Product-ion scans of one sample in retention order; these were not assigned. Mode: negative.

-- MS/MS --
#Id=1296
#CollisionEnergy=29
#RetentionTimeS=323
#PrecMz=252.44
139.12, int 1
150.96, int 3
164.66, int 1
211.90, int 1
220.17, int 3
223.35, int 3
229.29, int 3
232.41, int 7
233.39, int 100
252.47, int 69

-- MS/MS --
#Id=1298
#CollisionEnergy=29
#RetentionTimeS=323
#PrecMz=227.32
198.04, int 1
208.21, int 1
209.14, int 2
227.14, int 100

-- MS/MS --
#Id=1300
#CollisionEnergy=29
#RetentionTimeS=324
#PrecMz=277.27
179.11, int 6
191.05, int 2
205.21, int 1
233.15, int 100
234.07, int 18
257.07, int 3
259.05, int 32
260.16, int 6
261.22, int 1
275.26, int 30

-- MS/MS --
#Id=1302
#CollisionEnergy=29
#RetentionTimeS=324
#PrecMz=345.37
313.21, int 100
314.22, int 23
327.37, int 2
331.23, int 29
332.28, int 7

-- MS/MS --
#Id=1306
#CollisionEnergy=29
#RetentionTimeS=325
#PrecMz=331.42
313.31, int 100
314.29, int 23
331.30, int 27

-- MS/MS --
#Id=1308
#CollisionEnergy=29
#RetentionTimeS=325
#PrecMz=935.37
277.30, int 22
287.13, int 2
305.08, int 2
319.14, int 1
325.27, int 1
361.32, int 2
379.14, int 47
397.06, int 28
415.29, int 4
565.46, int 3
657.24, int 100
675.39, int 31

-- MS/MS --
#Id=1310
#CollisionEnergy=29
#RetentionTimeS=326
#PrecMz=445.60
190.94, int 12
192.01, int 2
277.15, int 2
295.37, int 6
296.35, int 1
313.32, int 100
314.30, int 19
331.26, int 19
332.22, int 4
414.69, int 1
415.33, int 36
416.31, int 12
427.46, int 15
428.42, int 5

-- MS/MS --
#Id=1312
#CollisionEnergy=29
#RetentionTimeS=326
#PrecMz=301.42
168.88, int 65
213.07, int 100
214.15, int 27
240.21, int 18
253.56, int 18
254.49, int 64
255.19, int 32
256.16, int 18
257.18, int 62
269.10, int 47
269.99, int 14
273.19, int 35
282.21, int 22
283.24, int 53
284.19, int 30
286.27, int 67
287.36, int 14
301.31, int 67

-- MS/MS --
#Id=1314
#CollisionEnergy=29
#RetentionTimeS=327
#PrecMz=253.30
80.73, int 1
82.85, int 5
95.01, int 1
161.01, int 1
179.01, int 2
209.23, int 1
235.12, int 100
236.10, int 19
253.21, int 34

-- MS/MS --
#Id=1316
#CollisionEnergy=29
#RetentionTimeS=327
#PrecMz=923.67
468.31, int 12
469.43, int 3
482.30, int 2
483.29, int 22
484.36, int 6
526.32, int 5
537.28, int 1
541.25, int 48
555.42, int 3
582.30, int 2
597.36, int 7
598.48, int 3
613.30, int 10
614.24, int 14
615.32, int 6
891.42, int 19
893.59, int 100
894.62, int 58

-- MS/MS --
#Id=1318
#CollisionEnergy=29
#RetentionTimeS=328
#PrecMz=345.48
313.33, int 100
314.25, int 23
327.37, int 2
331.35, int 31
332.30, int 8

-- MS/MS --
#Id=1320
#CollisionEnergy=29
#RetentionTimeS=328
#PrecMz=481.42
152.84, int 3
226.89, int 1
244.91, int 20
246.09, int 1
253.14, int 5
409.28, int 100
410.32, int 12
425.37, int 3
437.43, int 1
481.35, int 1

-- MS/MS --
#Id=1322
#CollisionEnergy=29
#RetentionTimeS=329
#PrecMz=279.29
82.92, int 2
205.24, int 1
233.27, int 1
234.02, int 1
235.23, int 3
243.12, int 2
259.18, int 6
261.23, int 100
262.22, int 18
276.24, int 2
279.26, int 6

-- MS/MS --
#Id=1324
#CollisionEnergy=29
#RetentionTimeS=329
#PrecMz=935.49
277.32, int 23
287.16, int 3
301.07, int 2
305.04, int 3
319.12, int 1
361.21, int 2
379.05, int 47
397.23, int 29
415.29, int 4
547.27, int 1
565.33, int 2
657.22, int 100
675.17, int 32

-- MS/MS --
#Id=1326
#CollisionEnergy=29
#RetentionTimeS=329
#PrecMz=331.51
313.38, int 100
314.36, int 21
331.36, int 26

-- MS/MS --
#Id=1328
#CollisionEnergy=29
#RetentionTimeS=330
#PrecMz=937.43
277.20, int 15
278.18, int 3
287.17, int 2
300.92, int 2
305.09, int 2
361.22, int 1
379.16, int 40
380.22, int 6
397.10, int 23
398.23, int 4
415.29, int 2
547.19, int 1
565.35, int 2
657.23, int 100
658.27, int 24
675.30, int 26
676.41, int 7
907.65, int 27

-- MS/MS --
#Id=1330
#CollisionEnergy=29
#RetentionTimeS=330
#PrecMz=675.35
234.99, int 5
253.15, int 1
277.15, int 3
287.17, int 3
305.21, int 5
397.18, int 100
415.15, int 30
641.69, int 2

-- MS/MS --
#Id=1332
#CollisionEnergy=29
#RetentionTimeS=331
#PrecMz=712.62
225.19, int 1
271.17, int 8
277.15, int 1
278.30, int 1
279.21, int 2
283.41, int 1
306.40, int 1
324.24, int 1
397.29, int 2
514.69, int 1
532.51, int 100
533.65, int 19
550.50, int 45
551.61, int 10
675.13, int 1

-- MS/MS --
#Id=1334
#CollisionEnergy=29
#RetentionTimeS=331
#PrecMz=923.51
468.38, int 11
469.36, int 2
482.36, int 5
483.22, int 17
484.32, int 4
497.34, int 3
526.33, int 4
537.35, int 2
541.27, int 45
555.32, int 5
597.31, int 6
613.47, int 12
614.35, int 13
615.31, int 3
627.36, int 2
891.54, int 12
893.61, int 100
894.62, int 37

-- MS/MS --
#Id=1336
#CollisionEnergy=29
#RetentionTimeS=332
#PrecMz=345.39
313.28, int 100
314.28, int 21
327.27, int 1
331.28, int 30
332.31, int 8

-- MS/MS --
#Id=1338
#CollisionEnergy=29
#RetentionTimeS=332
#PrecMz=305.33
287.22, int 100

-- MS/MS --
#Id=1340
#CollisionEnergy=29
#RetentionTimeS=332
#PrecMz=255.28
237.17, int 9
238.24, int 1
255.20, int 100

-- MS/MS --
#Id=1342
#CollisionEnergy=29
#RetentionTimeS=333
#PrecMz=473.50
204.99, int 13
206.13, int 3
267.11, int 4
268.14, int 1
416.42, int 1
443.43, int 2
444.47, int 1
457.33, int 12
458.33, int 15
459.43, int 3
473.34, int 100

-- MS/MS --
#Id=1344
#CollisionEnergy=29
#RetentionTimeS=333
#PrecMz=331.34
313.30, int 100
314.26, int 23
331.33, int 27

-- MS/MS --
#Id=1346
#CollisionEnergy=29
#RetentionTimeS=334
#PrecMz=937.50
277.18, int 3
379.12, int 7
380.21, int 1
397.25, int 4
482.24, int 1
497.26, int 3
555.27, int 6
611.40, int 1
628.39, int 4
657.26, int 20
658.31, int 5
675.31, int 5
676.34, int 2
905.63, int 1
907.53, int 100
908.68, int 3

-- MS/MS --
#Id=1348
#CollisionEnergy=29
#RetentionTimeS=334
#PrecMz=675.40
235.02, int 5
253.03, int 1
277.16, int 3
287.17, int 4
305.00, int 7
397.07, int 100
415.18, int 31
641.70, int 2
642.70, int 3
643.72, int 2
656.74, int 1

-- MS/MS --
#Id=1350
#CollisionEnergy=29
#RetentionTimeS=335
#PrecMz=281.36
82.85, int 1
96.90, int 5
110.88, int 2
125.05, int 2
149.01, int 1
151.19, int 1
223.91, int 1
225.02, int 1
237.30, int 2
239.10, int 4
250.90, int 1
252.09, int 1
262.17, int 1
263.33, int 64
264.30, int 12
265.28, int 1
265.99, int 1
281.20, int 100

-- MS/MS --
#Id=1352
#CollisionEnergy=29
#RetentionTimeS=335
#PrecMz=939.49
497.25, int 4
498.22, int 2
540.20, int 1
541.31, int 1
555.33, int 27
556.37, int 17
611.34, int 1
627.45, int 1
628.42, int 3
629.34, int 2
905.62, int 4
907.63, int 100
908.63, int 69
909.63, int 33

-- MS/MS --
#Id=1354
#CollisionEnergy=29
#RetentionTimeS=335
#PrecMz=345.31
313.39, int 100
314.36, int 21
327.33, int 1
331.35, int 30
332.36, int 7

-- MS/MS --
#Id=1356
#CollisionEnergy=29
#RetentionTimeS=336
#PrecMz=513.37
235.00, int 1
253.05, int 9
277.21, int 100

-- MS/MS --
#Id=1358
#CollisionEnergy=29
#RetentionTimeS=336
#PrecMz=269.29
155.22, int 2
160.91, int 2
166.85, int 1
168.09, int 2
180.95, int 3
183.01, int 1
208.96, int 3
223.18, int 2
225.23, int 11
226.11, int 2
226.86, int 1
239.27, int 3
250.35, int 4
251.22, int 41
252.21, int 6
253.08, int 2
255.23, int 1
269.17, int 100

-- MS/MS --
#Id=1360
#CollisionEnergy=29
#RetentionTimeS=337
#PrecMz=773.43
277.19, int 100
495.19, int 1
513.24, int 8
641.61, int 13
642.67, int 1

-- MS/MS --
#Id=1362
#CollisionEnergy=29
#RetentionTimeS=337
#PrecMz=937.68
482.24, int 1
497.42, int 4
540.34, int 4
555.28, int 46
611.37, int 1
627.29, int 1
628.35, int 5
629.40, int 2
905.52, int 6
907.60, int 100
908.60, int 45

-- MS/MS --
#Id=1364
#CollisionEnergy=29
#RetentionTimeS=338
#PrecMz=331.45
313.35, int 100
314.32, int 22
331.31, int 27

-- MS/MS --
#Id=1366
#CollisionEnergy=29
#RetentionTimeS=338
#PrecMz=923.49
468.27, int 8
482.28, int 45
483.34, int 31
496.26, int 6
497.29, int 50
498.31, int 16
526.39, int 5
540.50, int 6
541.29, int 48
555.24, int 54
613.38, int 18
614.35, int 14
627.26, int 17
628.29, int 5
891.34, int 9
893.65, int 100
894.68, int 31
905.45, int 12

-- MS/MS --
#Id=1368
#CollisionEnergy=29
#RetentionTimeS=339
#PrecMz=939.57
482.23, int 1
497.35, int 5
498.36, int 2
541.35, int 1
555.26, int 19
556.21, int 18
611.41, int 1
628.31, int 4
629.33, int 2
630.35, int 1
905.45, int 2
906.44, int 3
907.58, int 100
908.61, int 77
909.59, int 36
910.62, int 1

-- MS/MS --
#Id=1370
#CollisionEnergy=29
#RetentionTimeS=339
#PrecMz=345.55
313.31, int 100
314.28, int 24
327.30, int 1
331.31, int 29
332.35, int 8

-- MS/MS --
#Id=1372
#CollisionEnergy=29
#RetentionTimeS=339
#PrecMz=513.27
234.98, int 1
253.06, int 10
277.12, int 100

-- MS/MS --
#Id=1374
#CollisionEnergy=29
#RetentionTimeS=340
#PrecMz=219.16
132.85, int 24
133.94, int 15
134.80, int 3
146.97, int 7
148.05, int 14
149.02, int 1
160.85, int 2
162.02, int 10
163.06, int 2
175.00, int 2
176.10, int 6
177.04, int 1
189.07, int 1
190.07, int 4
203.01, int 1
204.01, int 1
205.06, int 1
219.14, int 100

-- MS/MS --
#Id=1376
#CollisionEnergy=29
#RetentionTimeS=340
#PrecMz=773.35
277.23, int 100
513.07, int 10
641.73, int 2

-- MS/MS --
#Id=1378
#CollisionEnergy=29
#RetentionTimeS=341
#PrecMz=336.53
150.82, int 4
163.22, int 7
194.08, int 5
203.03, int 11
231.25, int 7
234.09, int 4
234.87, int 5
278.21, int 5
280.53, int 12
294.40, int 5
304.34, int 9
305.53, int 7
308.30, int 11
315.26, int 23
317.44, int 100
318.49, int 52
319.49, int 93
320.39, int 5

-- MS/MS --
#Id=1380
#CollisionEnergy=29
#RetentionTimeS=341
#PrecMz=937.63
482.28, int 1
497.30, int 3
540.41, int 4
555.27, int 43
611.36, int 1
627.54, int 2
628.37, int 4
629.41, int 1
905.62, int 6
907.64, int 100
908.61, int 39

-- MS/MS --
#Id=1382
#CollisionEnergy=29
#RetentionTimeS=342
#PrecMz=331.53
313.30, int 100
314.26, int 23
331.32, int 26

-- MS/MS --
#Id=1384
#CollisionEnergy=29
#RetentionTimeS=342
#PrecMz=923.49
482.32, int 56
483.37, int 33
496.42, int 12
497.19, int 65
498.26, int 22
540.16, int 7
541.29, int 68
551.23, int 7
555.13, int 85
568.35, int 7
613.37, int 27
614.35, int 14
627.26, int 19
628.25, int 6
891.64, int 9
893.65, int 100
894.71, int 36
905.43, int 16

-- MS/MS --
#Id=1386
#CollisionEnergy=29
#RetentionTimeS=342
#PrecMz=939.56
482.26, int 1
497.32, int 5
498.40, int 2
540.33, int 1
555.26, int 16
556.31, int 16
627.48, int 1
628.32, int 4
629.35, int 2
630.41, int 1
906.22, int 3
907.55, int 100
908.62, int 73
909.59, int 36
910.60, int 1

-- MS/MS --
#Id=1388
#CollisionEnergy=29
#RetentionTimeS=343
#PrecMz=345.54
313.38, int 100
314.34, int 21
327.28, int 1
331.28, int 29
332.31, int 8

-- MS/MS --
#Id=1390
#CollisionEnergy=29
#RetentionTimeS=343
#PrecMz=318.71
284.98, int 2
285.73, int 1
297.52, int 7
298.46, int 58
299.52, int 10
318.56, int 100

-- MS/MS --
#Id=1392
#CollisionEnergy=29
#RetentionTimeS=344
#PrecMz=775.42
277.19, int 100
278.18, int 12
513.19, int 10
514.28, int 2

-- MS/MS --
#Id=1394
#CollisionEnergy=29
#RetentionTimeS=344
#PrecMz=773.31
277.10, int 100
513.12, int 10
641.63, int 2

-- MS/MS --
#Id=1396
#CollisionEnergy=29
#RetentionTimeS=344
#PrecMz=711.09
297.26, int 4
577.49, int 1
634.90, int 2
635.54, int 3
667.44, int 100

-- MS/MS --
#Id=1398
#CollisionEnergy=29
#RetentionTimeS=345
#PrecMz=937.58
482.29, int 1
497.30, int 3
540.37, int 3
555.20, int 41
611.44, int 1
627.29, int 1
628.30, int 4
629.32, int 1
905.44, int 6
907.60, int 100
908.60, int 30

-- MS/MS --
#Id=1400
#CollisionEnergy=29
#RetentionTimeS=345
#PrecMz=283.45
250.96, int 2
265.27, int 65
266.19, int 18
283.32, int 100

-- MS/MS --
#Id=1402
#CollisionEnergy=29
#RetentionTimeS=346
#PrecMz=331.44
313.34, int 100
314.30, int 24
331.33, int 27

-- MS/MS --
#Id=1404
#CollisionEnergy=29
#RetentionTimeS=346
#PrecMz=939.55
497.26, int 5
498.25, int 2
541.21, int 1
555.29, int 21
556.30, int 19
611.42, int 1
627.50, int 1
628.28, int 3
629.27, int 3
630.37, int 1
905.67, int 3
906.90, int 11
907.65, int 100
908.63, int 74
909.61, int 38
910.71, int 1

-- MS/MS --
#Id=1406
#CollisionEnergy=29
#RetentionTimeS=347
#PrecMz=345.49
313.37, int 100
314.37, int 21
327.26, int 1
331.28, int 29
332.33, int 8

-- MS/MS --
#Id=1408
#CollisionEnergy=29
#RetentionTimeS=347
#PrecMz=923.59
468.27, int 4
482.33, int 29
483.29, int 20
496.42, int 5
497.32, int 32
498.31, int 9
526.41, int 10
540.39, int 9
541.29, int 100
555.17, int 64
613.38, int 31
614.41, int 15
627.24, int 13
628.38, int 4
891.64, int 6
893.65, int 87
894.69, int 37
905.50, int 13

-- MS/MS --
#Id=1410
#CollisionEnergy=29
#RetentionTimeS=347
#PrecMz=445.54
190.96, int 11
191.96, int 2
295.35, int 5
313.35, int 100
314.35, int 18
331.24, int 18
332.33, int 5
415.34, int 38
416.39, int 12
427.44, int 14
428.44, int 5

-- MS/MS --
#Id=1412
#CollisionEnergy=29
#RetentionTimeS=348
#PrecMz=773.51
277.26, int 100
513.13, int 10
641.72, int 7
642.68, int 1

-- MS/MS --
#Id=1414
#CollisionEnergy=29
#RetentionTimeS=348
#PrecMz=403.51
148.90, int 11
150.01, int 1
311.35, int 1
313.33, int 82
314.37, int 15
331.38, int 17
332.42, int 4
385.51, int 1
387.38, int 100
388.38, int 31

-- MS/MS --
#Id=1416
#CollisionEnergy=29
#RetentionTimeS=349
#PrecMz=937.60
379.23, int 1
497.23, int 3
498.29, int 1
540.26, int 4
555.31, int 40
611.29, int 2
627.50, int 2
628.31, int 4
629.35, int 1
657.37, int 1
905.06, int 1
905.77, int 6
907.56, int 100
908.61, int 36

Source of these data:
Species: Nicotiana tabacum
Strain: White Burley
Material: leaf
Method: LC-MS negative ion mode, Thermo LTQ
Data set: M-CMV infected Nicotiana tabacum
Accession: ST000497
